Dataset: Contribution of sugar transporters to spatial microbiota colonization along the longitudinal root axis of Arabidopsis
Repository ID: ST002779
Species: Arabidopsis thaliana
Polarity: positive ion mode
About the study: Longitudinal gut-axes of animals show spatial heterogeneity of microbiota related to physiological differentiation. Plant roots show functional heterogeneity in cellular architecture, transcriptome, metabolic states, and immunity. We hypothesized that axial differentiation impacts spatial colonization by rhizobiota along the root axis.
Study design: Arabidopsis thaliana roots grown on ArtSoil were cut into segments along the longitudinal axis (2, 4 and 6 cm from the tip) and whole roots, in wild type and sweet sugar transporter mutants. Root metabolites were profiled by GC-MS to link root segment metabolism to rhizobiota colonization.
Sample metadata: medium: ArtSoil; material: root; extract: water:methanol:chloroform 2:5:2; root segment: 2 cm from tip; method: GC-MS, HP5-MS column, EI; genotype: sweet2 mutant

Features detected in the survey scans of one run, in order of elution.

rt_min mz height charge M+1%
12.36 221.0 2.2e3 - -
12.37 377.1 5.3e3 1 26
12.37 397.2 6.2e3 1 28
12.37 84.0 1.8e3 - -
12.38 226.1 2.0e3 - -
12.39 132.0 7.3e3 - -
12.39 129.0 6.3e3 - -
12.39 145.0 3.4e3 - -
12.39 173.0 2.0e3 - -
12.39 95.0 1.7e3 - -
12.39 80.9 1.7e3 - -
12.39 116.0 1.8e3 - -
12.41 210.9 2.3e3 1 20
12.44 214.2 3.3e3 - -
12.46 189.0 3.2e3 - -
12.46 146.1 2.0e3 - -
12.46 592.2 1.8e3 - -
12.47 591.3 2.6e3 - -
12.48 271.0 2.7e3 1 28
12.49 416.0 9.5e3 - -
12.49 326.0 2.6e3 - -
12.49 87.0 2.1e3 - -
12.49 206.0 1.9e3 - -
12.50 341.0 7.0e3 - -
12.50 417.0 6.8e3 1 32
12.50 145.0 3.3e3 - -
12.50 295.0 2.7e3 - -
12.50 323.0 2.1e3 - -
12.50 491.0 1.9e3 1 44
12.50 279.0 1.8e3 - -
12.50 252.9 1.8e3 - -
12.50 192.0 1.6e3 - -
12.50 265.9 1.6e3 - -
12.50 385.0 9.2e3 1 41
12.50 325.0 6.4e3 - -
12.50 399.0 6.1e3 1 42
12.50 339.0 5.7e3 - -
12.50 205.0 5.4e3 - -
12.50 117.0 4.6e3 - -
12.50 265.0 4.5e3 - -
12.50 193.0 3.5e3 - -
12.50 251.0 3.4e3 - -
12.50 577.2 3.3e3 1 59
12.50 249.0 3.2e3 - -
12.50 382.9 2.9e3 1 35
12.50 342.0 2.7e3 - -
12.50 457.0 2.4e3 1 48
12.50 340.0 2.3e3 - -
12.50 245.1 9.5e3 1 22
12.50 133.0 6.8e3 - -
12.50 489.1 5.8e3 1 44
12.50 191.0 5.0e3 - -
12.50 231.1 3.8e3 1 27
12.50 473.0 3.0e3 1 48
12.50 579.2 1.8e3 1 54
12.55 217.1 3.4e3 - -
12.63 307.1 3.1e3 1 33
12.63 275.1 2.5e3 1 24
12.64 217.1 9.6e3 - -
12.65 245.1 5.0e3 - -
12.65 221.0 3.9e3 1 25
12.67 74.1 1.4e4 - -
12.67 72.1 5.4e3 - -
12.67 102.0 3.0e3 - -
12.67 335.1 2.3e3 - -
12.67 363.0 1.6e3 1 40
12.67 202.1 1.4e4 - -
12.67 100.0 1.4e4 - -
12.67 258.1 1.2e4 1 29
12.67 133.0 1.2e4 - -
12.67 159.0 1.1e4 1 19
12.67 189.1 9.3e3 - -
12.67 115.1 7.6e3 - -
12.67 215.1 6.9e3 - -
12.67 190.0 6.8e3 - -
12.67 348.1 5.9e3 1 35
12.67 333.1 5.7e3 1 36
12.67 118.0 5.6e3 - -
12.67 243.1 5.5e3 - -
12.67 114.0 5.0e3 - -
12.67 204.0 5.0e3 - -
12.67 216.1 4.7e3 - -
12.67 203.0 4.6e3 - -
12.67 128.0 4.4e3 - -
12.67 144.0 3.4e3 - -
12.67 129.0 3.3e3 - -
12.67 146.0 2.9e3 - -
12.67 214.1 2.8e3 - -
12.67 244.1 2.7e3 - -
12.67 169.0 2.5e3 - -
12.67 84.0 2.4e3 - -
12.67 205.0 2.2e3 - -
12.67 61.0 2.2e3 - -
12.67 316.1 2.2e3 - -
12.67 242.0 1.8e3 - -
12.67 86.0 1.7e3 - -
12.67 213.1 9.2e3 - -
12.67 246.1 3.9e3 1 28
12.67 172.0 3.8e3 - -
12.67 101.0 3.3e3 - -
12.67 191.0 2.9e3 - -
12.67 174.0 2.6e3 - -
12.67 336.1 2.3e3 - -
12.67 119.0 2.0e3 - -
12.67 124.9 1.9e3 - -
12.67 98.0 1.8e3 - -
12.67 409.2 1.7e3 - -
12.67 171.0 1.7e3 - -
12.68 103.0 7.9e3 - -
12.68 305.1 4.5e3 1 31
12.68 408.2 3.6e3 - -
12.68 271.1 5.7e3 1 25
12.68 347.1 1.6e3 - -
12.74 155.0 2.0e3 - -
12.75 174.0 4.2e3 1 20
12.78 231.1 1.6e3 - -
12.79 197.1 2.5e3 - -
12.79 71.0 1.8e3 - -
12.80 146.0 1.6e3 - -
12.82 189.0 5.7e3 - -
12.82 160.0 3.1e3 - -
12.82 89.0 2.2e3 - -
12.82 233.1 1.8e3 - -
12.82 307.1 1.3e4 1 34
12.82 205.1 3.5e3 - -
12.82 277.1 3.2e3 1 27
12.83 187.1 5.0e3 1 23
12.83 117.0 4.8e3 - -
12.83 169.0 4.3e3 - -
12.83 95.0 1.7e3 - -
12.83 93.0 1.7e3 - -
12.83 304.1 1.6e3 - -
12.83 204.1 4.6e3 - -
12.83 303.1 4.1e3 - -
12.83 416.2 2.3e3 1 43
12.83 138.0 2.1e3 - -
12.83 313.0 1.6e3 1 33
12.85 146.1 2.6e3 - -
12.85 172.1 2.6e3 - -
12.86 131.0 1.2e4 - -
12.86 84.0 1.0e4 - -
12.86 74.1 9.1e3 - -
12.86 83.1 8.8e3 - -
12.86 90.1 8.2e3 - -
12.86 229.1 7.0e3 - -
12.86 275.1 4.6e3 1 25
12.86 139.0 3.2e3 - -
12.86 113.0 2.1e3 - -
12.86 186.0 1.7e3 - -
12.86 157.0 9.1e3 - -
12.86 158.0 7.1e3 1 19
12.86 230.1 3.6e3 - -
12.86 145.0 3.4e3 - -
12.86 115.0 3.3e3 - -
12.86 61.0 2.5e3 - -
12.86 140.0 2.3e3 - -
12.86 142.0 2.3e3 - -
12.86 257.1 2.1e3 - -
12.86 185.0 1.7e3 - -
12.86 243.1 5.7e3 - -
12.86 144.0 2.2e3 - -
12.86 231.1 1.8e3 - -
12.87 258.1 2.4e3 - -
12.87 244.1 1.8e3 - -
12.88 220.0 1.8e3 - -
12.90 128.0 8.8e3 - -
12.90 85.0 5.1e3 - -
12.90 232.1 3.3e3 - -
12.90 166.0 3.2e3 - -
12.90 109.0 2.8e3 - -
12.90 255.0 2.6e3 1 28
12.90 181.0 2.5e3 - -
12.90 211.0 2.0e3 - -
12.90 224.0 1.9e3 - -
12.90 116.1 6.8e3 - -
12.90 98.0 2.1e3 - -
12.90 183.0 1.9e3 - -
12.90 216.1 1.6e3 - -
12.91 110.0 2.1e3 - -
12.91 105.0 2.4e3 - -
12.91 221.1 9.1e3 1 23
12.91 165.0 3.2e3 - -
12.91 219.0 2.3e3 - -
12.92 129.0 7.3e3 - -
12.92 261.1 3.7e3 1 25
12.92 203.0 2.5e3 - -
12.92 205.0 2.4e3 - -
12.92 288.0 2.2e3 1 25
12.92 306.1 2.2e3 - -
12.92 275.1 1.0e4 1 30
12.92 145.0 3.6e3 - -
12.92 244.1 2.1e3 - -
12.92 272.1 2.0e3 - -
12.92 245.0 1.8e3 - -
12.92 171.0 2.2e3 - -
12.95 96.0 2.5e3 - -
12.96 161.0 3.2e3 - -
12.96 82.0 2.8e3 - -
12.96 151.0 1.8e3 - -
12.96 274.0 1.7e3 - -
12.96 137.1 3.9e3 - -
12.96 231.1 3.5e3 - -
12.96 179.1 3.4e3 - -
12.96 81.0 3.2e3 - -
12.96 95.0 2.5e3 - -
12.96 143.0 2.3e3 - -
12.96 189.1 6.8e3 1 23
12.96 321.1 5.6e3 1 32
12.96 180.1 3.1e3 - -
12.96 259.0 2.4e3 - -
12.96 109.0 2.4e3 - -
12.96 138.1 2.2e3 - -
12.96 125.1 2.1e3 - -
12.96 258.1 2.0e3 - -
12.96 305.1 1.8e3 - -
12.97 156.1 1.4e4 1 20
12.97 160.1 1.2e4 - -
12.97 123.1 4.9e3 - -
12.97 230.1 4.4e3 - -
12.97 83.1 4.2e3 - -
12.97 102.0 3.8e3 - -
12.97 128.0 3.4e3 - -
12.97 362.2 3.4e3 - -
12.97 111.1 2.9e3 - -
12.97 124.0 2.4e3 - -
12.97 66.9 2.4e3 - -
12.97 204.0 1.9e3 - -
12.97 233.0 1.7e3 - -
12.97 232.1 2.3e3 - -
12.97 293.1 2.0e3 - -
12.97 144.0 2.0e3 - -
12.97 245.0 1.9e3 - -
12.98 257.1 1.9e3 - -
12.99 345.1 3.7e3 1 34
12.99 255.0 3.6e3 - -
13.00 319.1 1.6e3 - -
13.01 307.1 1.7e3 - -
13.02 86.0 1.7e3 - -
13.02 100.1 1.1e4 - -
13.02 113.0 3.5e3 - -
13.02 114.0 2.9e3 - -
13.03 81.0 1.8e3 - -
13.03 317.0 1.6e3 - -
13.04 333.2 1.3e4 1 32
13.04 191.1 1.0e4 1 22
13.04 129.0 8.8e3 - -
13.04 189.1 7.8e3 1 24
13.04 133.0 5.4e3 - -
13.04 143.0 4.0e3 - -
13.04 161.0 2.9e3 - -
13.04 101.0 2.6e3 - -
13.04 142.0 1.9e3 - -
13.04 103.0 6.4e3 - -
13.04 243.1 4.1e3 - -
13.04 116.0 2.5e3 - -
13.04 171.0 2.3e3 - -
13.05 261.0 1.9e3 - -
13.05 260.1 5.9e3 - -
13.06 242.2 6.0e3 - -
13.06 70.0 2.2e3 - -
13.06 146.1 2.2e3 - -
13.07 341.0 3.7e3 1 38
13.07 282.0 2.1e3 - -
13.08 295.1 8.2e3 - -
13.08 281.0 6.5e3 - -
13.08 369.1 3.8e3 1 37
13.08 296.1 2.8e3 - -
13.08 208.0 2.4e3 - -
13.08 326.9 1.8e3 - -
13.08 207.0 9.0e3 - -
13.08 319.1 2.2e3 - -
13.08 355.0 2.1e3 1 32
13.09 173.0 2.3e3 - -
13.09 157.0 2.2e3 - -
13.09 269.0 2.0e3 - -
13.13 212.1 2.5e3 - -
13.13 197.1 4.0e3 1 23
13.18 416.2 3.4e3 - -
13.18 417.1 1.6e3 - -
13.22 299.0 2.7e3 1 19
13.25 87.0 2.0e3 - -
13.25 153.0 1.9e3 - -
13.25 141.0 1.6e3 - -
13.25 304.1 1.1e4 - -
13.25 100.0 1.0e4 - -
13.25 329.1 9.8e3 - -
13.25 113.0 9.5e3 - -
13.25 230.1 9.1e3 - -
13.25 221.1 8.6e3 1 26
13.25 245.1 7.4e3 - -
13.25 116.0 7.2e3 - -
13.25 202.1 7.0e3 - -
13.25 132.0 6.5e3 - -
13.25 158.0 6.3e3 - -
13.25 115.0 6.0e3 - -
13.25 255.1 4.8e3 - -
13.25 89.0 4.7e3 - -
13.25 112.0 4.7e3 - -
13.25 231.1 3.8e3 - -
13.25 246.1 3.3e3 - -
13.25 161.0 3.2e3 - -
13.25 173.0 2.8e3 - -
13.25 171.0 2.7e3 - -
13.25 257.1 2.5e3 - -
13.25 213.0 2.5e3 - -
13.25 83.0 2.3e3 - -
13.25 99.0 1.9e3 - -
13.25 86.0 1.9e3 - -
13.26 211.1 1.4e4 - -
13.26 345.2 1.3e4 - -
13.26 130.0 1.3e4 - -
13.26 139.0 1.2e4 - -
13.26 301.1 8.7e3 - -
13.26 72.1 8.7e3 - -
13.26 101.0 8.1e3 - -
13.26 419.2 8.0e3 1 42
13.26 291.1 7.9e3 - -
13.26 200.1 7.8e3 - -
13.26 244.1 7.2e3 - -
13.26 306.1 7.0e3 - -
13.26 305.1 6.4e3 - -
13.26 346.2 5.8e3 - -
13.26 172.0 5.7e3 - -
13.26 434.2 5.6e3 1 34
13.26 214.1 5.6e3 - -
13.26 114.0 5.0e3 - -
13.26 330.1 4.8e3 - -
13.26 260.1 4.3e3 - -
13.26 174.0 4.0e3 - -
13.26 212.1 3.7e3 - -
13.26 84.0 3.3e3 - -
13.26 271.1 3.3e3 - -
13.26 163.0 3.3e3 1 21
13.26 102.0 3.2e3 - -
13.26 145.1 3.2e3 - -
13.26 347.2 3.2e3 1 34
13.26 154.0 3.2e3 - -
13.26 302.1 3.1e3 - -
13.26 140.0 2.9e3 - -
13.26 159.0 2.9e3 - -
13.26 331.1 2.8e3 - -
13.26 292.1 2.7e3 - -
13.26 187.0 2.6e3 - -
13.26 160.0 2.4e3 - -
13.26 61.0 2.3e3 - -
13.26 256.0 2.1e3 - -
13.26 303.1 2.0e3 - -
13.26 170.0 2.0e3 - -
13.26 71.0 1.8e3 - -
13.26 248.0 1.7e3 - -
13.26 293.1 1.7e3 - -
13.26 98.0 1.7e3 - -
13.26 85.0 1.6e3 - -
13.26 422.3 6.3e3 1 42
13.26 143.0 4.5e3 - -
13.26 175.0 4.4e3 - -
13.26 288.1 3.6e3 - -
13.26 215.1 3.6e3 - -
13.26 135.0 3.4e3 - -
13.26 201.1 3.0e3 - -
13.26 395.1 2.8e3 1 37
13.26 142.0 2.5e3 - -
13.26 151.0 2.2e3 - -
13.26 144.0 2.0e3 - -
13.26 247.1 1.6e3 - -
13.26 177.0 2.7e3 - -
13.26 81.0 2.0e3 - -
13.28 186.0 3.6e3 - -
13.30 257.1 2.1e3 - -
13.31 400.9 1.6e3 1 39
13.37 271.2 3.3e3 1 28
13.38 295.0 6.0e3 - -
13.38 296.0 2.1e3 - -
13.38 279.0 1.6e3 - -
13.42 217.0 5.7e3 1 24
13.42 394.2 1.9e3 - -
13.42 205.1 5.9e3 1 25
13.42 189.0 1.7e3 - -
13.42 161.1 4.5e3 1 16
13.43 88.0 1.9e3 - -
13.43 86.9 1.9e3 - -
13.43 116.1 1.0e4 - -
13.43 103.0 7.1e3 - -
13.43 101.0 4.0e3 - -
13.45 267.0 1.6e3 - -
13.46 297.0 2.2e3 1 24
13.48 259.1 7.5e3 - -
13.49 349.1 5.9e3 1 37
13.49 260.1 2.3e3 - -
13.50 169.0 1.7e3 - -
13.50 213.1 2.6e3 - -
13.50 111.0 2.4e3 - -
13.51 99.0 7.7e3 - -
13.51 84.0 5.9e3 - -
13.51 198.0 3.9e3 - -
13.51 213.0 3.3e3 - -
13.51 214.0 3.1e3 - -
13.51 174.0 3.0e3 - -
13.51 355.1 2.2e3 - -
13.51 356.1 2.1e3 - -
